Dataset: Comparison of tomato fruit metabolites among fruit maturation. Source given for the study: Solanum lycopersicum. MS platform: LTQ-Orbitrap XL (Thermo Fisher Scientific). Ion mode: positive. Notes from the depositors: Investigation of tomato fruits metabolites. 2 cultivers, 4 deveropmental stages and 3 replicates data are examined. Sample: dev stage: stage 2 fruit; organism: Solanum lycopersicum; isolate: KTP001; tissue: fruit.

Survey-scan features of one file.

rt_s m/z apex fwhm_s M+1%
3610 435.368 1.5e5 59 -
3610 479.394 7.7e4 60 34
3613 283.175 5.1e4 69 -
3613 327.091 4.4e4 7 -
3615 327.099 5.2e4 15 -
3617 453.398 1.5e5 63 -
3617 436.371 4.2e4 65 -
3617 545.944 3.2e4 44 -
3619 235.175 5.9e4 25 -
3624 107.070 5.9e4 66 -
3624 577.904 3.3e4 15 -
3624 199.175 3.2e4 19 -
3624 577.715 3.2e4 12 64
3626 199.179 6.3e4 12 -
3626 327.093 6.1e4 15 -
3626 436.400 3.8e4 27 -
3626 236.092 3.7e4 8 -
3626 577.965 3.4e4 15 -
3628 348.319 3.3e4 56 -
3630 235.175 5.0e4 60 -
3632 540.612 4.6e4 31 -
3632 535.271 4.2e4 19 -
3632 327.088 3.7e4 15 -
3634 347.316 1.6e5 62 -
3634 364.342 1.5e5 58 22
3636 199.176 5.6e4 10 -
3648 327.106 4.7e4 12 -
3650 327.101 4.0e4 15 -
3652 235.176 6.4e4 38 -
3652 577.948 3.4e4 15 -
3653 577.798 4.2e4 14 -
3659 818.413 3.3e4 17 -
3665 199.178 6.1e4 34 -
3665 352.321 3.9e4 29 30
3665 578.103 3.8e4 10 -
3665 390.313 3.4e4 28 -
3667 282.269 3.3e4 13 -
3669 282.266 3.5e4 13 -
3669 283.276 3.4e4 19 -
3669 135.117 3.4e4 16 -
3670 282.273 7.0e4 23 -
3672 247.242 2.0e5 23 22
3672 563.551 5.5e4 13 42
3672 190.055 3.5e4 52 -
3672 149.132 3.3e4 16 -
3673 190.075 3.5e4 42 -
3675 199.178 7.4e4 69 -
3675 327.084 6.6e4 18 -
3675 190.063 4.7e4 44 -
3675 190.052 4.6e4 40 -
3675 121.101 4.6e4 29 -
3675 282.294 4.3e4 13 -
3675 578.228 4.3e4 11 -
3675 190.059 4.1e4 40 -
3675 190.070 3.9e4 50 -
3675 190.049 3.9e4 48 -
3675 190.046 3.8e4 50 -
3675 190.079 3.8e4 42 -
3675 109.101 3.8e4 124 -
3675 578.252 3.7e4 8 -
3675 190.039 3.7e4 40 -
3675 190.043 3.7e4 40 -
3675 472.246 3.6e4 60 -
3675 190.067 3.4e4 54 -
3675 282.263 3.3e4 18 -
3675 190.083 3.3e4 42 -
3676 282.285 7.0e4 21 -
3676 282.271 6.3e4 18 -
3680 282.288 3.6e4 26 -
3681 540.612 5.5e4 10 -
3683 327.079 4.0e4 12 -
3683 577.856 3.6e4 16 -
3686 195.088 1.3e5 80 -
3686 327.074 4.3e4 16 -
3695 327.096 3.8e4 15 -
3699 540.947 4.0e4 23 -
3701 195.088 1.2e5 13 -
3701 235.176 7.7e4 41 -
3701 578.040 4.0e4 13 -
3701 578.085 3.8e4 19 -
3705 372.347 6.0e4 21 -
3705 235.187 5.4e4 57 -
3711 195.088 1.2e5 31 -
3711 327.078 4.9e4 12 -
3711 818.413 3.9e4 21 -
3713 578.142 3.7e4 12 -
3719 577.929 3.3e4 32 -
3721 270.279 7.0e4 17 24
3721 577.754 3.1e4 11 -
3724 303.289 3.3e4 23 -
3728 199.173 5.6e4 19 -
3728 110.020 3.3e4 19 -
3732 327.112 3.4e4 24 -
3734 327.116 4.5e4 17 -
3745 327.096 4.5e4 11 -
3749 327.090 4.4e4 17 -
3749 199.171 3.8e4 21 -
3751 611.287 1.1e5 2165 -
3751 811.418 8.7e4 42 -
3751 535.271 3.6e4 25 -
